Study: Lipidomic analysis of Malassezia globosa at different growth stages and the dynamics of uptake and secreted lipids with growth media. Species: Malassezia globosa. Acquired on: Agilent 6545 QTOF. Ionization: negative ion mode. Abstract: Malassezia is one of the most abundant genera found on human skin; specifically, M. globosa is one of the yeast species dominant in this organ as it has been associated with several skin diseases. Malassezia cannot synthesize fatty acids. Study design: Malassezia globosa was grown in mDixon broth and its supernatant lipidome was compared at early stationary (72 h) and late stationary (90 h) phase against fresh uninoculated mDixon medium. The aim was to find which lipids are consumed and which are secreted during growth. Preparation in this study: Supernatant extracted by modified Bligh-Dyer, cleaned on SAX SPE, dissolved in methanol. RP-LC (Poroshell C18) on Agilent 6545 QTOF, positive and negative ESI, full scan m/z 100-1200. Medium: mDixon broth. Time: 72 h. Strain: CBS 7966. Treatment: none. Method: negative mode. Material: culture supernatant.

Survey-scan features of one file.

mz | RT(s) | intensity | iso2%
125.899 | 425 | 1.5e3 | -
128.998 | 426 | 1.3e3 | -
104.997 | 427 | 1.5e3 | -
159.021 | 428 | 9.6e2 | -
206.015 | 428 | 1.2e3 | -
486.313 | 428 | 2.2e3 | -
103.002 | 429 | 1.7e3 | -
186.007 | 429 | 1.7e3 | -
161.004 | 429 | 1.2e3 | -
219.047 | 429 | 1.0e3 | -
231.013 | 430 | 1.1e3 | -
396.219 | 431 | 1.1e3 | -
177.001 | 431 | 1.1e3 | -
105.017 | 431 | 1.8e3 | -
173.011 | 432 | 1.0e3 | -
113.003 | 433 | 1.8e3 | -
219.029 | 433 | 1.6e3 | -
218.032 | 433 | 1.6e3 | -
174.828 | 433 | 9.9e2 | -
563.397 | 433 | 9.9e2 | -
176.020 | 433 | 1.1e3 | -
202.999 | 433 | 1.1e3 | -
218.928 | 434 | 1.0e3 | -
107.025 | 434 | 1.1e3 | -
174.024 | 435 | 1.4e3 | -
231.013 | 435 | 1.1e3 | -
187.004 | 435 | 2.2e3 | -
221.025 | 435 | 1.1e3 | -
146.012 | 436 | 1.2e3 | -
233.009 | 436 | 2.2e3 | -
514.326 | 437 | 1.5e3 | -
442.249 | 437 | 9.8e2 | -
674.500 | 438 | 1.3e3 | -
239.096 | 439 | 1.2e3 | -
415.322 | 439 | 1.0e3 | -
297.154 | 439 | 2.0e3 | -
132.923 | 439 | 1.9e3 | -
139.007 | 439 | 1.4e3 | -
313.218 | 439 | 1.3e3 | -
674.504 | 439 | 1.0e3 | -
459.295 | 439 | 1.0e3 | -
565.379 | 439 | 1.0e3 | -
451.327 | 439 | 2.4e3 | -
337.207 | 439 | 2.3e3 | -
395.264 | 439 | 1.9e3 | -
381.233 | 439 | 1.7e3 | -
301.240 | 439 | 1.6e3 | -
481.335 | 439 | 1.4e3 | -
256.268 | 439 | 1.3e3 | -
413.256 | 439 | 1.3e3 | -
473.285 | 439 | 9.7e2 | -
425.259 | 439 | 9.6e2 | -
675.504 | 439 | 9.5e2 | -
597.475 | 440 | 2.4e3 | -
386.242 | 440 | 1.9e3 | -
583.478 | 440 | 1.9e3 | -
459.259 | 440 | 1.7e3 | -
373.242 | 440 | 1.7e3 | -
625.487 | 440 | 1.5e3 | 65
443.247 | 440 | 1.3e3 | -
596.477 | 440 | 1.2e3 | -
473.310 | 440 | 1.2e3 | -
303.201 | 440 | 1.1e3 | -
624.490 | 440 | 1.1e3 | -
457.263 | 440 | 9.5e2 | -
465.308 | 440 | 9.3e2 | -
223.029 | 440 | 2.2e3 | -
458.261 | 440 | 2.0e3 | -
323.222 | 440 | 2.0e3 | -
746.615 | 440 | 1.7e3 | -
355.159 | 440 | 1.5e3 | -
309.176 | 440 | 1.4e3 | -
389.255 | 440 | 1.4e3 | -
489.279 | 440 | 1.3e3 | -
275.170 | 440 | 1.3e3 | -
452.299 | 440 | 1.1e3 | -
353.202 | 440 | 1.0e3 | -
451.294 | 440 | 2.0e3 | -
457.300 | 440 | 1.6e3 | -
165.041 | 441 | 1.8e3 | -
313.079 | 441 | 1.7e3 | -
410.329 | 441 | 9.5e2 | -
416.327 | 441 | 1.3e3 | -
253.218 | 441 | 9.3e2 | -
299.027 | 441 | 1.4e3 | -
281.250 | 442 | 2.1e3 | -
430.249 | 442 | 9.5e2 | -
105.017 | 443 | 1.5e3 | -
249.021 | 443 | 1.6e3 | -
218.032 | 443 | 1.6e3 | -
129.021 | 443 | 1.3e3 | -
247.025 | 444 | 1.3e3 | -
149.004 | 444 | 1.1e3 | -
156.014 | 444 | 1.1e3 | -
113.003 | 444 | 1.7e3 | -
119.025 | 445 | 9.8e2 | -
157.015 | 445 | 2.3e3 | -
187.004 | 445 | 2.0e3 | -
514.325 | 445 | 1.7e3 | -
186.007 | 445 | 1.5e3 | -
